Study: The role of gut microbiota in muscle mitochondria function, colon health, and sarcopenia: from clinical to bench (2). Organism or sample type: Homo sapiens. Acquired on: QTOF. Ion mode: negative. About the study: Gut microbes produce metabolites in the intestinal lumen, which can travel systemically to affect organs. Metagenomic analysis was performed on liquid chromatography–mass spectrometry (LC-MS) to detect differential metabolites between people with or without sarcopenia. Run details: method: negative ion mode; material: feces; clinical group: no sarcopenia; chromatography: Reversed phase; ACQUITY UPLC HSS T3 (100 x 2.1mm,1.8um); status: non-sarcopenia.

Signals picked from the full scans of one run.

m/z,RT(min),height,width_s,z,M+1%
877.530,8.15,5.9e3,3,1,32
538.186,8.15,3.0e3,3,1,33
241.216,8.15,2.5e3,4,1,17
523.239,8.16,1.9e3,4,1,22
523.308,8.20,4.3e3,6,1,28
243.196,8.21,2.4e3,17,1,19
209.948,8.22,3.8e3,4,1,15
185.154,8.23,1.7e3,20,-,-
285.206,8.25,4.6e3,3,1,14
449.243,8.27,1.6e3,4,1,28
476.263,8.28,4.0e3,5,1,21
783.578,8.29,4.1e5,3,1,53
391.285,8.29,1.6e5,4,1,17
427.262,8.29,1.2e5,4,1,16
491.210,8.29,1.0e5,3,1,26
454.280,8.29,3.0e4,4,1,18
61.989,8.29,1.8e4,5,-,-
805.558,8.29,9.7e3,3,1,38
489.214,8.29,2.5e3,3,1,22
434.266,8.31,3.8e3,3,1,18
422.266,8.31,2.7e3,3,1,25
161.914,8.32,1.7e3,8,-,-
781.560,8.32,6.0e3,2,1,46
115.921,8.33,3.0e3,7,-,-
425.245,8.34,6.0e3,3,1,25
452.264,8.34,4.0e3,4,1,26
436.337,8.35,1.6e5,4,1,40
499.332,8.35,7.3e4,3,1,38
536.261,8.35,3.4e4,3,1,48
873.679,8.35,2.2e4,2,-,-
874.684,8.35,2.0e4,3,1,37
389.269,8.35,9.5e3,4,1,21
473.316,8.35,1.6e3,4,-,-
472.312,8.36,3.2e3,4,-,-
550.328,8.36,2.5e3,3,1,49
521.313,8.36,2.1e3,4,1,46
160.842,8.37,1.7e3,58,-,-
197.808,8.38,3.9e3,57,-,-
195.811,8.38,3.7e3,58,-,-
199.804,8.38,2.1e3,63,-,-
217.003,8.46,2.3e3,41,-,-
185.154,8.47,1.9e3,17,-,-
422.266,8.47,3.2e3,3,1,23
449.326,8.49,3.7e3,3,1,29
243.196,8.50,2.7e3,15,1,16
398.217,8.56,4.9e3,3,1,19
335.222,8.56,1.9e3,3,-,-
449.214,8.56,1.7e3,3,1,25
452.277,8.57,3.9e3,4,-,-
219.977,8.59,1.7e3,45,-,-
209.949,8.62,2.3e3,15,-,-
271.227,8.63,2.6e3,3,1,18
452.278,8.68,7.8e4,3,1,16
905.561,8.68,5.3e3,3,1,39
552.201,8.68,4.0e3,4,1,31
255.232,8.68,1.8e3,4,1,23
537.254,8.68,1.7e3,5,1,28
448.282,8.77,3.8e3,3,1,20
271.227,8.78,4.5e3,3,1,14
257.212,8.81,1.6e3,25,-,-
239.067,8.82,1.6e3,5,-,-
537.324,8.84,8.5e3,6,1,22
243.899,8.86,3.3e3,41,-,-
209.948,8.86,2.3e3,17,-,-
478.292,8.98,3.8e3,4,1,22
118.920,9.00,3.0e3,114,-,-
436.282,9.02,3.2e3,3,1,22
373.204,9.03,3.1e3,8,1,26
199.170,9.04,1.7e3,34,-,-
271.227,9.05,2.0e3,3,-,-
297.243,9.10,9.2e3,3,1,17
429.296,9.10,3.1e3,4,1,22
466.292,9.12,2.3e3,6,1,23
375.290,9.13,1.3e4,3,1,21
335.219,9.26,1.5e3,4,-,-
313.238,9.26,2.2e4,3,1,14
61.989,9.26,4.9e3,5,-,-
751.586,9.27,1.5e4,3,1,44
475.214,9.27,5.3e3,2,1,32
411.266,9.27,3.9e3,3,1,24
134.895,9.28,4.8e4,5,1,7
375.290,9.28,3.8e4,4,1,18
285.242,9.33,1.6e3,3,-,-
535.308,9.36,1.4e4,6,1,28
462.297,9.39,2.5e3,4,1,25
199.170,9.57,1.6e3,4,-,-
205.160,9.60,1.9e3,3,-,-
303.196,9.60,5.7e3,3,1,17
249.185,9.63,3.1e3,3,1,17
535.308,9.69,5.0e3,6,1,27
299.258,9.70,6.1e3,3,1,21
460.267,9.73,2.1e3,6,-,-
475.215,9.75,1.8e5,3,1,30
751.587,9.75,1.4e5,3,1,46
375.290,9.75,3.7e4,4,1,17
411.266,9.75,8.4e3,5,1,23
435.310,9.75,5.3e3,6,1,26
473.219,9.75,4.3e3,3,1,19
537.323,9.75,4.2e3,8,1,26
773.567,9.75,3.7e3,3,1,43
216.853,9.75,3.3e3,3,-,-
135.895,9.83,1.0e4,7,-,-
384.235,9.84,2.5e3,7,-,-
299.259,9.85,2.8e5,4,1,14
399.184,9.85,2.8e5,2,1,23
116.929,9.85,1.5e5,4,-,-
335.235,9.85,4.9e4,4,1,14
621.505,9.85,5.1e3,3,1,36
114.934,9.85,4.6e3,4,-,-
463.181,9.85,1.7e3,3,1,34
99.926,9.85,3.0e4,5,1,9
117.929,9.85,1.1e4,4,-,-
397.188,9.85,5.9e3,2,1,20
216.853,9.85,2.5e3,3,-,-
136.892,9.87,4.0e4,6,1,8
161.914,9.87,3.7e3,13,-,-
134.895,9.88,1.6e5,6,-,-
115.921,9.88,6.9e3,12,-,-
132.900,9.88,4.4e3,7,-,-
373.274,9.94,6.9e3,3,1,26
213.186,9.99,4.3e3,4,1,13
297.243,10.09,1.5e4,3,1,17
507.313,10.25,2.0e3,7,1,33
297.243,10.37,1.9e3,4,1,19
389.245,10.39,1.1e4,3,1,18
413.290,10.39,8.1e3,4,1,22
134.895,10.40,7.5e4,4,1,8
132.900,10.40,2.4e3,5,-,-
277.216,10.50,3.2e3,3,1,16
271.227,10.57,7.9e3,4,1,16
61.989,10.57,3.8e3,5,-,-
283.263,10.60,1.5e3,9,1,19
227.201,10.63,1.8e3,4,-,-
521.328,10.66,1.5e3,6,1,36
234.819,10.95,2.0e3,20,1,24
241.216,10.95,1.7e3,4,-,-
279.232,11.04,2.2e3,8,1,22
114.949,11.04,2.0e3,7,-,-
134.895,11.05,1.2e5,7,-,-
136.891,11.05,2.9e4,8,1,9
158.939,11.05,2.0e4,7,1,12
135.895,11.05,7.8e3,8,-,-
132.900,11.06,3.1e3,8,-,-
161.914,11.09,7.1e3,29,-,-
115.921,11.10,1.0e4,29,-,-
982.987,11.16,1.9e3,565,-,-
154.973,11.47,6.3e3,202,-,-
134.894,11.55,5.8e4,10,1,7
132.900,11.55,1.7e3,11,-,-
158.939,11.56,2.4e4,5,1,10
99.926,11.56,9.4e3,6,-,-
355.157,11.56,3.9e3,2,1,25
114.949,11.57,2.0e3,5,-,-
255.232,11.57,1.9e3,7,-,-
362.940,11.67,4.8e3,197,-,-
381.173,11.71,2.6e4,3,1,23
498.914,11.71,2.6e3,213,-,-
281.248,11.81,5.6e3,7,1,19
117.929,11.81,4.2e3,6,-,-
378.917,11.81,2.4e3,136,-,-
114.934,11.81,1.7e3,11,-,-
116.928,11.82,4.3e4,5,-,-
381.173,11.82,4.2e4,3,1,20
248.960,11.91,8.4e3,173,-,-
1034.990,11.96,7.6e4,338,-,-
68.996,12.00,9.2e3,182,-,-
113.989,12.00,1.7e3,143,-,-
384.934,12.01,2.3e3,170,-,-
112.986,12.02,1.2e5,170,-,-
1035.990,12.02,6.4e3,333,-,-
116.929,12.07,1.0e5,2,-,-
158.939,12.07,1.9e4,3,-,-
99.926,12.07,1.4e4,3,1,10
117.929,12.07,7.9e3,3,-,-
146.966,12.07,2.7e3,2,-,-
118.927,12.07,1.9e3,3,-,-
143.991,12.08,3.5e3,2,-,-
114.934,12.08,3.2e3,3,-,-
61.989,12.08,2.3e3,2,-,-
141.017,12.10,1.2e5,2,1,3
305.022,12.10,1.4e4,2,-,-
387.025,12.10,1.1e4,2,-,-
363.251,12.10,1.1e4,3,1,18
223.020,12.10,7.7e3,2,-,-
469.028,12.10,5.3e3,2,-,-
445.254,12.10,3.6e3,2,1,21
527.255,12.10,2.2e3,2,-,-
194.989,12.10,2.0e3,3,-,-
417.321,12.11,3.5e4,5,1,17
281.248,12.11,1.9e4,4,1,17
59.015,12.11,1.8e4,2,-,-
118.919,12.12,4.0e4,2,-,-
102.924,12.12,1.6e3,2,-,-
269.248,12.12,1.5e3,5,-,-
393.276,12.13,3.7e3,2,1,21
283.028,12.13,2.4e3,2,-,-
201.025,12.14,2.6e4,3,1,15
299.005,12.14,3.6e3,9,1,10
359.014,12.15,1.5e4,3,1,16
343.036,12.15,8.3e3,2,1,31
